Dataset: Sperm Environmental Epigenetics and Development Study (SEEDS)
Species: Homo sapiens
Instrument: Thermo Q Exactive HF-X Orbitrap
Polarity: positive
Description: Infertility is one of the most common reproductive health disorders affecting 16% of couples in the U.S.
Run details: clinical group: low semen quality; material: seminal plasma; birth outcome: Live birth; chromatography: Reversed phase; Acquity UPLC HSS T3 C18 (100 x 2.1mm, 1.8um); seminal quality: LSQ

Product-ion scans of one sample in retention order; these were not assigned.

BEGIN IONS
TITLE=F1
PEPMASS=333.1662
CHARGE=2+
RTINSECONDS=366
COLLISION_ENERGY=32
437.2151 29
289.1581 10
201.1235 48
183.1130 31
156.0770 100
155.1181 16
141.1023 11
110.0714 69
88.0394 24
86.0965 37
END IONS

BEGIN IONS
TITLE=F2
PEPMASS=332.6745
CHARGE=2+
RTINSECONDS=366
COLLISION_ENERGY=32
437.2131 36
289.1577 12
201.1236 46
183.1128 38
156.0769 100
155.1178 19
141.1023 11
110.0714 68
88.0393 23
86.0965 37
END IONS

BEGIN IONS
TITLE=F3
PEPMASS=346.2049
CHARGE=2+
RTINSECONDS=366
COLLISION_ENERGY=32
341.1927 32
337.2005 57
328.6837 50
328.1928 35
324.1653 31
319.6815 63
213.0961 52
156.0772 95
110.0715 64
84.0810 100
END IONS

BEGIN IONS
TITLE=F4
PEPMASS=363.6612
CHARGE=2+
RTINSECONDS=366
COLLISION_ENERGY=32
704.3254 15
567.2731 14
354.6866 14
353.6568 15
312.6802 29
312.1747 100
289.1690 14
147.0441 13
123.0438 16
110.0710 32
END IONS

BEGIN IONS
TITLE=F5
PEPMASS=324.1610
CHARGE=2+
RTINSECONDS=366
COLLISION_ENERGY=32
437.2157 19
324.1596 41
211.1073 30
193.0986 14
183.1131 23
166.0868 14
156.0770 100
155.1178 22
110.0714 83
86.0966 19
END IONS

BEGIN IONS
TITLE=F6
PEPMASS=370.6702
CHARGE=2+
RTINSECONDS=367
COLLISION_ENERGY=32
506.2373 24
373.0856 22
370.6708 100
302.7818 21
216.4119 22
207.1137 62
156.0772 78
146.2059 17
120.0816 24
110.0718 94
END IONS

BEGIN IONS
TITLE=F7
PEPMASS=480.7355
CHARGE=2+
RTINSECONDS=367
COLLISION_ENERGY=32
746.3690 23
647.2991 19
532.2732 30
239.1507 6
215.1028 34
187.1079 100
169.0976 7
142.0863 11
127.0870 8
72.0809 34
END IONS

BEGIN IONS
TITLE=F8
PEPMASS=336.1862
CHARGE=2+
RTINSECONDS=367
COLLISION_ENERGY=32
336.1863 100
327.1804 14
313.6848 19
313.1832 62
304.1778 23
290.1808 18
281.1753 18
165.0547 17
147.0441 13
123.0441 21
END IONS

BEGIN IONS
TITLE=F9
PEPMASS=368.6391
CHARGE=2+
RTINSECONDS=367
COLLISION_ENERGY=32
368.6381 81
360.1278 19
359.6323 20
311.1261 20
254.5837 43
201.1233 34
156.0770 44
110.0714 100
88.0394 17
86.0964 43
END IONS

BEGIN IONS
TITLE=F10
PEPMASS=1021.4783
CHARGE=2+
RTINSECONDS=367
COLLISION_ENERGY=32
1348.6134 36
1096.5558 34
1013.4559 25
1012.9561 37
694.3159 30
352.1617 37
334.1511 32
237.1346 58
209.1398 100
164.1182 47
END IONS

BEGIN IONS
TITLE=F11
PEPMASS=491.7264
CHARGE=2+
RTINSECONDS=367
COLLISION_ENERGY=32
532.2755 9
491.7271 100
434.2087 6
427.2095 8
215.1017 6
187.1075 11
120.0806 6
110.0716 9
84.0442 5
72.0809 7
END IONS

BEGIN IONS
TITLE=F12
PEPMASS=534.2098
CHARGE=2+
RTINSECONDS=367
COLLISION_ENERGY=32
209.1357 21
170.0598 13
156.0764 14
136.0756 20
130.0659 11
129.1023 23
110.0714 100
86.0963 23
84.0810 20
84.0444 23
END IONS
